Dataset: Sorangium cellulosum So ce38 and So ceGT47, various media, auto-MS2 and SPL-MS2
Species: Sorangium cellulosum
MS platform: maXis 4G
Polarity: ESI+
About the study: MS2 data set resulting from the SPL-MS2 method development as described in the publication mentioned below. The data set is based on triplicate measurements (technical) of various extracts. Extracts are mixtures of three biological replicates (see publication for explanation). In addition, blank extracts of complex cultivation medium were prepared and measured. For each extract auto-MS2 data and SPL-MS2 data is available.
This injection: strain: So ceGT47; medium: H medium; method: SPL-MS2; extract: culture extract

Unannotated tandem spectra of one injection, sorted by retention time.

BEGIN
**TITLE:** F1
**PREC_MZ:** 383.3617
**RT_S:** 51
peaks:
367.1773; 25
366.1745; 65
341.1810; 27
323.1692; 18
255.1438; 37
254.1617; 20
209.0916; 84
199.1068; 21
181.0977; 100
175.1179; 28
END

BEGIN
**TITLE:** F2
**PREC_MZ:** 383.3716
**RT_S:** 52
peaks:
366.1767; 72
349.1469; 18
341.1831; 31
320.1715; 26
255.1449; 80
254.1606; 34
209.0921; 100
181.0983; 77
175.1200; 21
158.0906; 30
END

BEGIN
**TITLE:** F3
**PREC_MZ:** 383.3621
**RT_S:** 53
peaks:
367.1783; 21
366.1753; 53
341.1815; 31
320.1722; 22
255.1451; 46
254.1621; 49
210.0977; 23
209.0921; 66
181.0968; 100
175.1192; 21
END

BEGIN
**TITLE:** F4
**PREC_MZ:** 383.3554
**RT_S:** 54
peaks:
367.1811; 23
366.1754; 100
341.1796; 49
295.1773; 25
255.1458; 99
254.1614; 87
210.0933; 23
209.0918; 95
181.0981; 77
175.1195; 30
END

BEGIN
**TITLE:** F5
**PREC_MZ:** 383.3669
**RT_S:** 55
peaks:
366.1765; 51
341.1841; 26
320.1731; 21
255.1459; 48
254.1614; 99
252.0986; 33
237.1366; 16
210.0942; 25
209.0919; 50
181.0975; 100
END

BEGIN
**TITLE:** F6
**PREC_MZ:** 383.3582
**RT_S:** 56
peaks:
366.1782; 67
341.1815; 39
323.1685; 27
255.1471; 63
254.1615; 58
210.0970; 20
209.0921; 73
181.0964; 100
175.1198; 36
END

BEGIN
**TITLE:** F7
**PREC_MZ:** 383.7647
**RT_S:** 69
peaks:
324.1542; 18
286.1509; 63
269.1429; 13
268.1405; 100
255.1448; 23
251.1133; 13
240.1463; 59
226.1188; 17
223.1177; 12
209.0921; 50
END

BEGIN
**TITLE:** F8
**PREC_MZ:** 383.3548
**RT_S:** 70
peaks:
324.1561; 14
323.1707; 11
286.1502; 49
269.1439; 16
268.1408; 100
255.1454; 13
251.1146; 22
240.1458; 44
209.0922; 28
181.0964; 13
END

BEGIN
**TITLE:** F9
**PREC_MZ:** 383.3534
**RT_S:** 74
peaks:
349.1490; 28
324.1546; 22
287.1554; 30
286.1515; 100
269.1438; 39
268.1404; 90
251.1143; 41
240.1460; 64
223.1193; 21
209.0925; 42
END

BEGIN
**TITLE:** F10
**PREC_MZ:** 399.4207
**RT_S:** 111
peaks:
382.2082; 24
357.2133; 20
285.1351; 18
271.1771; 27
270.1938; 35
225.1242; 14
198.1318; 12
197.1285; 100
175.1194; 35
158.0928; 21
END

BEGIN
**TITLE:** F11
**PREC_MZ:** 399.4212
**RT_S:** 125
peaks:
382.2075; 40
357.2114; 23
339.2029; 17
271.1759; 50
270.1937; 15
225.1221; 31
198.1325; 12
197.1290; 100
175.1195; 44
158.0916; 39
END

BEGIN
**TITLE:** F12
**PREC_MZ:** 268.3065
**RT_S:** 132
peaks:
227.1595; 4
226.1549; 25
210.1315; 12
209.1289; 100
191.1203; 3
181.1334; 4
END

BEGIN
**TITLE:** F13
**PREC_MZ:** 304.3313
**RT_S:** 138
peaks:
287.1495; 9
246.1328; 16
245.1287; 100
218.1364; 5
217.1344; 36
200.1076; 6
172.1131; 4
END

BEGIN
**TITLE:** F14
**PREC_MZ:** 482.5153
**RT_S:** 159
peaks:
284.1602; 10
272.1496; 3
271.1490; 22
270.1450; 100
255.1455; 3
213.1597; 6
187.1074; 3
185.1660; 5
174.0970; 5
173.0931; 21
END

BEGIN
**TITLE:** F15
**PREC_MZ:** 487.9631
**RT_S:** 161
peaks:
482.3065; 100
466.7661; 37
359.7237; 49
272.1732; 79
259.1404; 47
255.1446; 67
240.0984; 48
237.1378; 46
217.0980; 36
201.1239; 52
END

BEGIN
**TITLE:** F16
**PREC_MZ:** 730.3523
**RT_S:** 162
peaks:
730.3520; 100
488.2801; 8
487.7789; 9
391.1971; 5
296.1233; 5
278.1170; 4
272.1729; 3
256.1484; 4
255.1457; 11
END

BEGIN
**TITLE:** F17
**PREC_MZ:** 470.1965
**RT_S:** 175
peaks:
468.2794; 16
296.1970; 18
261.1993; 18
260.1977; 81
247.1852; 22
246.1817; 100
244.1670; 14
225.1239; 16
197.1296; 40
183.1133; 28
END

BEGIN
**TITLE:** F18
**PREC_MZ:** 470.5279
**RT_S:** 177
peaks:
468.2804; 69
449.2097; 44
442.2455; 31
442.2056; 32
433.2199; 51
413.7144; 57
260.1995; 59
246.1809; 100
244.1653; 65
197.1276; 94
END

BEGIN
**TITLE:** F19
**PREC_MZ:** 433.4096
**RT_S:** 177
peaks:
305.1611; 11
287.1540; 12
286.1513; 100
269.1252; 5
268.1404; 15
251.1149; 12
240.1453; 9
226.1203; 4
209.0929; 17
166.0870; 5
END

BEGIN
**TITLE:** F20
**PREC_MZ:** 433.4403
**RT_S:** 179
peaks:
305.1615; 10
287.1537; 15
286.1515; 100
269.1261; 5
268.1405; 14
251.1146; 12
240.1457; 7
209.0927; 16
181.0975; 4
166.0869; 5
END

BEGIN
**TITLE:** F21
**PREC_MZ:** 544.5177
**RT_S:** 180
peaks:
500.3066; 7
499.3084; 36
498.3047; 100
497.2826; 5
432.6982; 5
358.1962; 5
246.1180; 6
245.1134; 24
229.1029; 5
187.0706; 6
END

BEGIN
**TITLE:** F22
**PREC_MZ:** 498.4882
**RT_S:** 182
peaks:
496.2873; 31
456.2811; 12
324.1916; 13
274.1875; 14
258.1658; 11
257.1612; 100
255.1456; 11
225.1241; 13
197.1284; 32
175.1197; 34
END

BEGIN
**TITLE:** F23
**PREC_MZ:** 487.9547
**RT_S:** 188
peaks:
479.2671; 48
465.2660; 39
424.2538; 34
423.7509; 100
367.2095; 41
268.1660; 29
244.1296; 43
237.1353; 50
229.1553; 30
197.1293; 46
END

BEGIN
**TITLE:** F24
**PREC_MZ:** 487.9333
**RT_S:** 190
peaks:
479.2661; 33
478.2761; 27
424.2512; 50
423.7510; 100
367.2073; 42
268.1665; 29
244.1297; 45
237.1351; 27
229.1547; 33
197.1290; 47
END

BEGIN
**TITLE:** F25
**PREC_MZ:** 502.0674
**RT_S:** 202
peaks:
446.2173; 7
392.7343; 8
391.2318; 8
369.6909; 8
263.1403; 8
255.1457; 10
245.1671; 11
244.1658; 100
244.0950; 8
231.1139; 17
END

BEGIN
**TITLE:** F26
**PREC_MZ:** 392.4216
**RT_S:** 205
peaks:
295.1650; 18
229.1538; 5
212.1483; 5
211.1440; 26
184.1526; 15
183.1498; 100
182.0813; 4
END

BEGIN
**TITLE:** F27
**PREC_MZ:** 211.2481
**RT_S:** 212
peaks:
209.1299; 10
194.1180; 13
183.1501; 100
155.1560; 12
155.0786; 7
154.0751; 58
153.0674; 12
END

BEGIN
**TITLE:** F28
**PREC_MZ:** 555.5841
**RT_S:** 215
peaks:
343.1967; 11
312.2286; 4
245.1336; 11
244.1298; 100
227.1032; 5
213.1604; 19
185.1647; 6
END

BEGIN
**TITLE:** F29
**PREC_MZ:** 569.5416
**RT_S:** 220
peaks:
527.2612; 10
356.0678; 14
343.2068; 8
272.1721; 8
270.1449; 17
270.1248; 12
264.0548; 9
256.1493; 11
255.1452; 100
211.1443; 13
END

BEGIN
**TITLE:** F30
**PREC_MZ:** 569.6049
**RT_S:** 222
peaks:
298.1184; 6
272.1724; 11
270.1445; 3
270.1230; 14
256.1483; 15
255.1458; 100
230.1496; 6
212.1403; 7
211.1440; 10
175.1188; 5
END

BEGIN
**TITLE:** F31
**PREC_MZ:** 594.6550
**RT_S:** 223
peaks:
570.2841; 19
569.2834; 42
382.1970; 20
377.2253; 30
376.2225; 100
264.1426; 17
263.1390; 60
235.1445; 62
213.1604; 71
185.1650; 20
END

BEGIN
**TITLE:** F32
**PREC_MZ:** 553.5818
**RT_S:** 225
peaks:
278.1572; 4
278.1219; 19
277.1549; 18
277.1189; 100
259.1071; 5
249.1591; 4
232.1166; 8
231.1134; 52
166.0867; 20
END

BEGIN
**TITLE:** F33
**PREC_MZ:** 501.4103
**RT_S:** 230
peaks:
402.2452; 92
359.1711; 65
337.1501; 56
323.6869; 93
288.2043; 56
271.1745; 40
245.1288; 56
244.1277; 100
226.1193; 55
217.1331; 39
END

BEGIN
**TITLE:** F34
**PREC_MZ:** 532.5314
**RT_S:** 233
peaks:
530.2717; 38
385.2183; 99
367.2076; 33
350.1801; 31
274.1386; 39
268.1397; 100
262.1210; 24
245.1331; 27
221.1001; 31
197.1278; 34
END

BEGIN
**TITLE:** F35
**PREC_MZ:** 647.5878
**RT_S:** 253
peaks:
460.2462; 47
412.1828; 32
407.2653; 38
388.1514; 100
360.1538; 45
343.2014; 41
342.2056; 32
270.1458; 34
260.1969; 67
241.0809; 37
END

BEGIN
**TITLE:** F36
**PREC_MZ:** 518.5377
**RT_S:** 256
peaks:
407.2645; 12
294.1813; 12
261.1998; 17
260.1973; 100
259.1080; 20
242.1868; 13
233.1658; 7
232.1162; 12
231.1135; 91
147.1137; 9
END

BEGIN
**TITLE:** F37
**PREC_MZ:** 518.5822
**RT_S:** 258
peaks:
407.2667; 8
372.1943; 8
261.1999; 19
260.1971; 81
259.1083; 15
242.1869; 16
233.1647; 7
232.1160; 14
231.1135; 100
147.1140; 10
END

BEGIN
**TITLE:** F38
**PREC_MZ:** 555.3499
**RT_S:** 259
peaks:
555.3480; 6
354.1758; 7
343.1983; 13
335.1335; 6
245.1300; 12
244.1291; 100
227.1015; 8
213.1602; 26
213.1230; 7
185.1656; 13
END

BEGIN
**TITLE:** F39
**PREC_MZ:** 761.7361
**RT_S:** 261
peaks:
759.4064; 100
446.2030; 57
245.1173; 58
244.1285; 62
END

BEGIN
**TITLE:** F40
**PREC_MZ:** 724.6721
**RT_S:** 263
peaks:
627.3231; 57
564.2902; 44
540.2786; 38
539.7804; 62
445.2172; 98
365.1934; 100
360.1904; 39
356.2065; 46
348.1643; 68
337.1945; 38
END

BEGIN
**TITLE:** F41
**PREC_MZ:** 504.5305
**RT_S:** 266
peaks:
392.2197; 15
330.1819; 12
320.1616; 25
260.1959; 24
246.0993; 19
245.0927; 100
223.1083; 15
203.0828; 10
185.1291; 14
173.0924; 38
END

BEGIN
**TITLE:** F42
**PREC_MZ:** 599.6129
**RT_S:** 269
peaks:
597.3712; 21
482.2614; 18
398.1743; 22
397.1711; 86
370.1799; 18
369.1766; 100
284.0890; 15
268.1680; 10
203.1391; 14
201.1240; 12
END

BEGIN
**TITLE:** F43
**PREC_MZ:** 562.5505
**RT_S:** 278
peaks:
388.1500; 9
376.1838; 9
335.1766; 10
334.1759; 60
326.1686; 9
245.1288; 12
229.1189; 42
201.1232; 15
188.1129; 11
187.1087; 100
END

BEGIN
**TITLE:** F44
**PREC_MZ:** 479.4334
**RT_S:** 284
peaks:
362.1693; 6
264.1049; 9
263.1028; 71
261.1605; 7
236.1110; 16
235.1081; 100
233.1649; 8
218.1599; 7
217.1551; 26
189.1038; 4
END

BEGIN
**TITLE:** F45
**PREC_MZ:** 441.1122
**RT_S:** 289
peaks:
342.2385; 19
328.2225; 36
231.1725; 12
230.1585; 13
229.1550; 100
213.1600; 15
211.1449; 64
197.1290; 30
183.1503; 38
169.1337; 11
END

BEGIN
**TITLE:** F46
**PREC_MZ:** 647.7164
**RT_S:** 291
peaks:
501.2688; 29
474.2765; 20
473.2754; 49
423.2221; 20
389.1893; 19
388.1865; 100
360.1911; 16
261.1634; 13
260.1612; 85
249.1604; 44
END

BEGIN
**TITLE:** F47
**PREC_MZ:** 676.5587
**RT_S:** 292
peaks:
455.1951; 10
454.1932; 50
427.2014; 23
426.1984; 100
408.1875; 12
342.1118; 14
341.1096; 79
313.1140; 12
258.1454; 8
223.1083; 15
END

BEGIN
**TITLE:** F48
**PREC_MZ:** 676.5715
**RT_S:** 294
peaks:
455.1961; 15
454.1930; 51
427.2009; 22
426.1980; 100
408.1884; 13
342.1121; 13
341.1094; 76
313.1152; 14
258.1468; 5
223.1089; 19
END

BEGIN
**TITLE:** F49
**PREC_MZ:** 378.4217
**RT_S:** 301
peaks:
247.1445; 10
231.1719; 20
227.1769; 5
220.1534; 20
219.1495; 100
END

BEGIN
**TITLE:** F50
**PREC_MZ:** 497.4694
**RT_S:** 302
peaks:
400.1862; 10
332.1602; 18
254.1236; 11
253.1183; 41
246.1310; 9
245.1284; 35
235.1078; 26
218.1369; 14
217.1340; 100
207.1132; 19
END

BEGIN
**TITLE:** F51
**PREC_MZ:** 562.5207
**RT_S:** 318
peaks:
447.2618; 5
360.1556; 11
304.1324; 8
301.1952; 16
300.1920; 100
263.1028; 21
247.1113; 15
235.1085; 35
203.1394; 10
169.0972; 15
END

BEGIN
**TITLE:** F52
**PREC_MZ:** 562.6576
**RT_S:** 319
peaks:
413.1803; 5
360.1556; 9
301.1954; 16
300.1917; 100
263.1022; 10
261.1250; 5
247.1114; 8
235.1077; 32
203.1395; 6
169.0972; 9
END

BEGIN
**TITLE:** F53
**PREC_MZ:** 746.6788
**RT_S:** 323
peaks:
744.4289; 17
599.3131; 46
483.2350; 31
482.2357; 100
465.2071; 44
360.2294; 43
357.2111; 21
350.1790; 24
274.1402; 44
261.1601; 43
END

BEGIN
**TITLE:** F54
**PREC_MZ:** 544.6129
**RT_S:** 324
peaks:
469.2454; 5
372.1921; 6
321.1639; 10
320.1607; 39
245.1285; 5
225.1249; 9
217.1348; 6
197.1277; 20
174.0954; 8
173.0927; 100
END

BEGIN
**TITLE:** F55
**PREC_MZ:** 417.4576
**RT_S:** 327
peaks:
269.1300; 13
259.1646; 22
258.1602; 100
241.1336; 35
214.1403; 8
213.1397; 21
187.0871; 19
186.1269; 20
170.0596; 11
159.0914; 18
END

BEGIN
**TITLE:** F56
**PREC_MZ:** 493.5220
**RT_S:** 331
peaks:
362.1734; 6
264.1047; 14
263.1032; 69
253.1189; 7
247.1442; 5
236.1114; 15
235.1080; 100
231.1701; 17
219.1510; 5
217.1352; 6
END

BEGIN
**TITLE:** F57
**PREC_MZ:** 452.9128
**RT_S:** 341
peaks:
342.2376; 33
324.2271; 9
279.1481; 5
251.1544; 8
245.1853; 12
230.1584; 11
229.1553; 100
211.1450; 26
197.1281; 13
183.1496; 24
END

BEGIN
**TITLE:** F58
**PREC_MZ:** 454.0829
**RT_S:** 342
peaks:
342.2379; 35
279.2073; 11
279.1485; 10
259.1622; 10
251.1540; 12
245.1866; 13
230.1586; 16
229.1556; 100
211.1443; 27
183.1507; 17
END

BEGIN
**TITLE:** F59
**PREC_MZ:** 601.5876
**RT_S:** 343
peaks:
442.2074; 39
425.1805; 27
377.2285; 22
376.2225; 75
323.1353; 100
295.1406; 32
279.1713; 28
278.1137; 22
245.1291; 66
217.1346; 69
END

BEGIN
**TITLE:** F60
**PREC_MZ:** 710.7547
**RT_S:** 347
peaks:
591.3505; 22
563.3551; 17
493.2841; 20
492.2817; 77
465.2890; 25
464.2867; 100
380.2006; 11
379.1981; 54
351.2025; 29
240.1709; 12
END

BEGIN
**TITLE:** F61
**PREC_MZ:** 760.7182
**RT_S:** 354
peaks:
613.3263; 27
574.3221; 28
483.2395; 20
482.2339; 43
465.2077; 18
462.2417; 38
461.2380; 100
363.1735; 26
362.1714; 73
215.1022; 16
END

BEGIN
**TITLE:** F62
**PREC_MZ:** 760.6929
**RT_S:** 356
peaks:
574.3210; 23
483.2374; 28
482.2335; 90
465.2103; 48
462.2390; 33
461.2400; 67
363.1752; 34
362.1704; 100
300.1929; 33
215.1025; 29
END

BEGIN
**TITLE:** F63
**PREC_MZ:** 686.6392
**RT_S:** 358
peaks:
569.2709; 29
386.2483; 24
385.2446; 78
359.1348; 24
328.2225; 100
274.1188; 19
268.1663; 74
256.1088; 21
231.1721; 20
211.1447; 24
END

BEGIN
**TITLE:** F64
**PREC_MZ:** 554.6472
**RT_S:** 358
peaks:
343.2422; 21
342.2387; 100
324.2288; 10
245.1859; 14
229.1550; 15
227.1745; 6
212.1486; 8
211.1443; 54
185.1650; 8
183.1497; 37
END

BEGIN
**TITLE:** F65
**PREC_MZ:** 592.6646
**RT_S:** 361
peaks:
363.1739; 13
362.1707; 53
334.1754; 6
317.1489; 9
264.1049; 19
263.1027; 100
235.1080; 72
231.1708; 9
229.1179; 7
199.1436; 9
END

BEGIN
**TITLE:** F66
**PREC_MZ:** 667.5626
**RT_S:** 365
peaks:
438.2339; 17
410.2391; 16
342.2393; 8
326.1537; 10
325.1505; 69
298.1592; 8
297.1556; 32
230.1582; 14
229.1550; 100
226.0832; 7
END

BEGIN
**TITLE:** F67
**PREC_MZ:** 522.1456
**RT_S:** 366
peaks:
456.2933; 7
344.2126; 3
343.2088; 15
326.1817; 6
312.1570; 5
264.1422; 15
263.1397; 100
261.1601; 5
233.1649; 12
END

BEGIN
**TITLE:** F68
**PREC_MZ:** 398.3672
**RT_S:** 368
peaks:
279.1418; 22
278.1391; 100
274.1057; 9
262.1165; 7
261.1101; 12
260.1270; 7
215.1078; 18
204.1016; 19
187.1143; 6
172.0977; 21
END

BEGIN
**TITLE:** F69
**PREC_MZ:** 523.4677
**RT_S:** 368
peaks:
264.1428; 18
263.1394; 100
233.1657; 13
END

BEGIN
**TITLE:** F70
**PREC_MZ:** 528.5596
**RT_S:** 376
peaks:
511.2909; 21
397.2227; 24
352.2008; 36
342.2388; 100
284.1398; 52
256.1441; 37
245.1859; 36
239.1181; 21
211.1447; 52
183.1494; 33
END

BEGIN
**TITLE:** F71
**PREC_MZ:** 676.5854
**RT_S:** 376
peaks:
473.2387; 7
448.2631; 7
447.2604; 20
388.1489; 7
376.1870; 10
316.1653; 7
301.1951; 17
300.1921; 100
229.1187; 10
169.0981; 8
END

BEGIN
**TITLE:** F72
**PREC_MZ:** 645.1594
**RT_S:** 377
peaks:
573.2482; 23
555.2366; 9
460.1670; 11
392.1822; 16
382.1750; 9
355.1343; 13
245.1305; 17
244.1300; 100
244.0929; 15
217.1333; 14
END

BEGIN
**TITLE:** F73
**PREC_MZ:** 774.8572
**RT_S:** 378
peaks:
589.3420; 7
588.3389; 25
476.2582; 27
475.2556; 100
447.2591; 8
377.1901; 21
376.1873; 90
300.1923; 9
229.1190; 19
187.1079; 9
END

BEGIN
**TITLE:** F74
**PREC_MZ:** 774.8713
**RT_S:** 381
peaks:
589.3397; 9
588.3390; 22
476.2578; 27
475.2552; 93
377.1899; 18
376.1865; 100
300.1921; 14
247.1442; 8
229.1185; 22
187.1080; 8
END

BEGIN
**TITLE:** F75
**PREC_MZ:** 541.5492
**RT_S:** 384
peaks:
410.1699; 8
365.1500; 8
280.1744; 9
279.1707; 68
267.1486; 7
264.1062; 12
263.1034; 61
236.1116; 17
235.1084; 100
233.1647; 6
END

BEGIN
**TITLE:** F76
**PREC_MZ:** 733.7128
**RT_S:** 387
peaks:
604.3330; 38
475.2907; 61
377.2267; 23
376.2232; 94
359.2013; 22
358.1982; 100
263.1389; 49
261.1442; 20
245.1288; 49
227.1027; 21
END

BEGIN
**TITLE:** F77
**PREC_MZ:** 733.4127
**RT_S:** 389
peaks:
604.3328; 36
476.2935; 14
475.2910; 51
447.2968; 21
377.2260; 27
376.2232; 100
358.2123; 46
263.1396; 44
245.1291; 34
235.1449; 13
END

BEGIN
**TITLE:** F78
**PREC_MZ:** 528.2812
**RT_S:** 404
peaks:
528.2870; 6
481.3744; 29
397.1862; 6
298.1188; 11
270.1243; 12
242.1926; 15
241.1919; 100
231.1715; 10
END

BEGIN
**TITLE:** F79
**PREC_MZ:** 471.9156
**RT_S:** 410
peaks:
459.2244; 15
360.2276; 15
340.1495; 33
312.1566; 26
261.1594; 18
247.1451; 29
245.1335; 16
244.1298; 100
227.0665; 12
219.1487; 24
END

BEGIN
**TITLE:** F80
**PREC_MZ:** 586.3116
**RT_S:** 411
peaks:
455.2249; 6
376.2227; 11
362.2101; 7
328.2201; 8
322.1776; 8
245.1274; 10
230.1588; 22
229.1551; 100
227.1018; 6
183.1494; 6
END

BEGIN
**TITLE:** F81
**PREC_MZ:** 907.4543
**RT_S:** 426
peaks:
907.4526; 100
887.4731; 7
886.4709; 21
885.4713; 48
681.3962; 8
587.2906; 7
586.2868; 13
505.2640; 7
487.2184; 11
443.7371; 9
END

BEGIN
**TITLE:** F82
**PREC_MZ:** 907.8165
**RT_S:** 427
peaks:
887.4802; 16
886.4751; 46
885.4734; 100
699.3706; 14
681.3955; 16
586.2842; 21
488.2188; 13
487.2173; 22
443.7400; 12
443.2402; 24
END

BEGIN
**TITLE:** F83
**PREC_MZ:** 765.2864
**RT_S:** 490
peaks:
585.2214; 39
567.2117; 24
398.1736; 10
380.1628; 17
311.1075; 19
294.1343; 15
293.1314; 100
293.0984; 75
275.0875; 11
236.1104; 80
END

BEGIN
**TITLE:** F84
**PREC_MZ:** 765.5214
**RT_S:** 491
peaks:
586.2236; 14
585.2219; 45
567.2101; 36
380.1636; 14
311.1081; 32
294.1345; 31
294.0997; 14
293.1321; 100
293.0980; 77
236.1112; 60
END

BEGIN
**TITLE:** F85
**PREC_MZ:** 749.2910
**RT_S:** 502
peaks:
571.2292; 9
570.2292; 10
569.2279; 34
382.1812; 23
294.1363; 21
293.1316; 100
278.1093; 9
277.1032; 84
237.1145; 13
236.1112; 78
END

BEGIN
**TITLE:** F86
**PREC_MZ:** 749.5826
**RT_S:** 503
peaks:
570.2293; 12
569.2266; 32
508.2130; 7
382.1800; 14
294.1355; 21
293.1322; 100
278.1059; 7
277.1036; 56
237.1144; 11
236.1112; 74
END

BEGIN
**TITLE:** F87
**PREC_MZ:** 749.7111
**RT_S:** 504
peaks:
570.2305; 10
569.2272; 42
508.2113; 10
382.1784; 19
364.1680; 13
294.1353; 21
293.1322; 100
277.1033; 50
237.1134; 13
236.1109; 82
END

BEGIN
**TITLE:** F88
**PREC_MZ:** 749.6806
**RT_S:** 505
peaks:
569.2264; 28
508.2106; 10
382.1785; 18
364.1696; 10
295.1142; 13
294.1352; 17
293.1324; 100
277.1031; 38
237.1137; 13
236.1107; 64
END

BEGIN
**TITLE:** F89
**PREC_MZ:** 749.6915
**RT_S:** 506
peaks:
569.2263; 39
508.2107; 12
382.1786; 19
295.1147; 12
294.1350; 19
293.1324; 100
277.1035; 38
237.1136; 12
236.1113; 79
216.0874; 9
END

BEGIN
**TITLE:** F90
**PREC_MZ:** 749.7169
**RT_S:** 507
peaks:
570.2316; 13
569.2278; 36
508.2109; 12
382.1794; 25
295.1149; 13
294.1355; 19
293.1326; 100
277.1038; 33
237.1130; 15
236.1108; 56
END

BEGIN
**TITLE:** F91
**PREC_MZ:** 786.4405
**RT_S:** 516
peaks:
786.4315; 9
661.8069; 5
544.3193; 9
543.3178; 12
431.2364; 25
430.2324; 100
332.1677; 15
331.1643; 68
245.1313; 6
244.1296; 50
END

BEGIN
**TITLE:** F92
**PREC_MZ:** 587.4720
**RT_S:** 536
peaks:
569.2266; 6
294.1360; 6
293.1323; 43
278.1055; 4
277.1038; 29
265.1370; 5
238.1113; 4
237.1134; 16
236.1111; 100
216.0526; 4
END

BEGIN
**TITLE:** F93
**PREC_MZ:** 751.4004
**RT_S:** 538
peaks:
751.3991; 100
730.4200; 6
729.4175; 16
681.3629; 8
680.3672; 9
600.9938; 5
587.2333; 4
515.2603; 6
430.2409; 4
END

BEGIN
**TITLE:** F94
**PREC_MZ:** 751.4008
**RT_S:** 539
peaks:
751.3994; 100
730.4221; 7
729.4208; 4
681.3636; 6
680.3572; 6
537.3088; 5
302.1058; 4
END

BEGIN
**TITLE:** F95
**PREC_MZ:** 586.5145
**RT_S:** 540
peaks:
569.2243; 7
294.1359; 8
293.1323; 46
293.0966; 25
277.1037; 10
275.0885; 6
265.1391; 5
238.1064; 9
237.1139; 21
236.1109; 100
END

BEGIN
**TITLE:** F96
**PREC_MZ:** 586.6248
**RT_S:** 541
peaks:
551.2108; 3
294.1355; 7
294.1004; 4
293.1320; 42
293.0993; 15
277.1042; 16
265.1374; 4
238.1072; 5
237.1144; 18
236.1108; 100
END

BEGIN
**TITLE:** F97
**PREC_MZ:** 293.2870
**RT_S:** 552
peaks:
265.1371; 11
238.1077; 5
237.1134; 15
236.1110; 100
END

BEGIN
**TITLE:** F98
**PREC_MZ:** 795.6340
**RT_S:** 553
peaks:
399.1777; 5
398.1744; 24
381.1656; 4
380.1640; 19
295.1297; 4
294.1355; 18
293.1329; 100
238.1074; 4
237.1141; 11
236.1116; 80
END

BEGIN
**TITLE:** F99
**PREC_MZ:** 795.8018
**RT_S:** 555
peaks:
399.1770; 6
398.1747; 25
381.1669; 4
380.1642; 18
295.1303; 5
294.1355; 18
293.1328; 100
237.1146; 12
236.1115; 74
END

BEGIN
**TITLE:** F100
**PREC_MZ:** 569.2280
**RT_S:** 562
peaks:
569.2286; 5
294.1335; 7
293.1325; 34
277.1031; 31
265.1372; 7
259.0953; 4
238.1090; 6
237.1142; 10
236.1111; 100
216.0501; 5
END

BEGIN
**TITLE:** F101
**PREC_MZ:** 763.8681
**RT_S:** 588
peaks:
404.1590; 4
383.1810; 6
382.1792; 36
295.1306; 7
294.1354; 22
293.1327; 87
254.1204; 4
238.1061; 6
237.1136; 26
236.1111; 100
END

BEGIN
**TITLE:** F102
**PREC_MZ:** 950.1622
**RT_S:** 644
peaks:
932.5985; 19
931.5912; 32
458.2977; 40
457.2950; 100
440.2858; 22
439.2836; 41
305.1752; 19
287.1635; 23
225.1126; 17
211.1700; 48
END

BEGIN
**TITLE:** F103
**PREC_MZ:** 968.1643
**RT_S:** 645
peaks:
931.5921; 6
476.3277; 7
475.3239; 31
474.3211; 100
458.2995; 6
457.2992; 24
456.3104; 52
439.2844; 9
438.2998; 9
211.1709; 11
END

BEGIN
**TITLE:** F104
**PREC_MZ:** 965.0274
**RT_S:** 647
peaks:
476.3278; 4
475.3247; 28
474.3223; 100
457.3139; 15
456.3114; 55
439.3008; 4
438.3005; 12
378.2280; 3
360.2174; 3
332.2220; 3
END

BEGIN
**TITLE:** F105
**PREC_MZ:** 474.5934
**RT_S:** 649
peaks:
457.3130; 29
456.3111; 100
439.3027; 15
438.3005; 52
394.3096; 22
378.2271; 14
368.2952; 33
360.2176; 32
332.2213; 32
224.1294; 18
END

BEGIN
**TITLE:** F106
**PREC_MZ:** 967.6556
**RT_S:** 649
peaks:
476.3275; 6
475.3249; 29
474.3223; 100
458.3180; 3
457.3143; 18
456.3114; 53
439.3006; 3
438.3000; 12
360.2169; 3
END

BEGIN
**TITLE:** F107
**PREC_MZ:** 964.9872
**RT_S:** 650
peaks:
476.3285; 4
475.3250; 27
474.3222; 100
457.3139; 16
456.3109; 59
438.3001; 12
368.2946; 3
360.2171; 3
END

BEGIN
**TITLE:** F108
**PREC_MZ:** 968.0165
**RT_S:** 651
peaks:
476.3277; 6
475.3246; 33
474.3216; 100
458.3167; 3
457.3135; 17
456.3100; 49
439.2896; 3
438.3002; 13
360.2143; 4
END

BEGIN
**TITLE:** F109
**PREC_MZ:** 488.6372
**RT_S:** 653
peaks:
474.3224; 22
471.3296; 33
470.3255; 100
452.3159; 30
392.2421; 37
382.3109; 32
374.2325; 35
364.2477; 30
346.2375; 29
146.0826; 61
END

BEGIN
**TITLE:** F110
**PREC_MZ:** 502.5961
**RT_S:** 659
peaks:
485.3411; 21
484.3423; 27
407.2646; 18
406.2594; 74
378.2642; 55
270.1719; 15
202.1083; 30
187.1498; 28
161.0999; 18
160.0977; 100
END

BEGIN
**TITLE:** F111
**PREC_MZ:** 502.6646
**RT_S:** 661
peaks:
485.3442; 7
484.3396; 13
407.2611; 11
406.2590; 32
379.2667; 11
378.2636; 43
270.1702; 7
202.1076; 18
161.1001; 10
160.0975; 100
END

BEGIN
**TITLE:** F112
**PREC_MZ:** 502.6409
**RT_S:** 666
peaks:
484.3419; 22
407.2625; 11
406.2585; 40
379.2669; 14
378.2639; 47
270.1702; 10
202.1075; 23
187.1482; 7
161.1004; 9
160.0976; 100
END

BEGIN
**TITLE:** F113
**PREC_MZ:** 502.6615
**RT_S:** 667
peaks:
485.3433; 13
484.3414; 22
406.2590; 37
388.2482; 11
379.2655; 19
378.2627; 65
270.1706; 13
205.1596; 11
202.1083; 19
160.0975; 100
END

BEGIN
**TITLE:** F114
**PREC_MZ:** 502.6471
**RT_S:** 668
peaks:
484.3387; 24
406.2581; 63
379.2659; 20
378.2627; 70
360.2548; 17
350.2351; 16
270.1705; 16
202.1073; 33
187.1486; 21
160.0972; 100
END

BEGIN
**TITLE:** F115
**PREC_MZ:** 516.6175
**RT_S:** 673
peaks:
476.3355; 78
343.1899; 77
283.1698; 57
273.1490; 68
215.1435; 72
187.1479; 100
185.1339; 87
171.1189; 59
163.1133; 59
159.1172; 64
END

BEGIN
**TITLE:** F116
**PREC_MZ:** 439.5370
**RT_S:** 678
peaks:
421.2742; 78
278.2011; 83
263.1809; 100
236.1494; 78
199.1499; 79
197.1328; 97
195.1173; 81
187.1499; 88
END

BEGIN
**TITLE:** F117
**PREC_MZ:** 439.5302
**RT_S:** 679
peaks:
422.2771; 56
421.2724; 79
353.2095; 100
265.1959; 83
237.1641; 66
223.1484; 61
212.1539; 61
211.1492; 87
205.1007; 56
173.1345; 61
END

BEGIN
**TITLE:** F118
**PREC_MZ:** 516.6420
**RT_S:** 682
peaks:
497.2909; 44
419.2038; 100
401.1946; 30
289.1425; 30
273.1461; 39
235.0962; 32
215.1424; 45
201.1631; 40
197.1314; 34
173.1314; 32
END
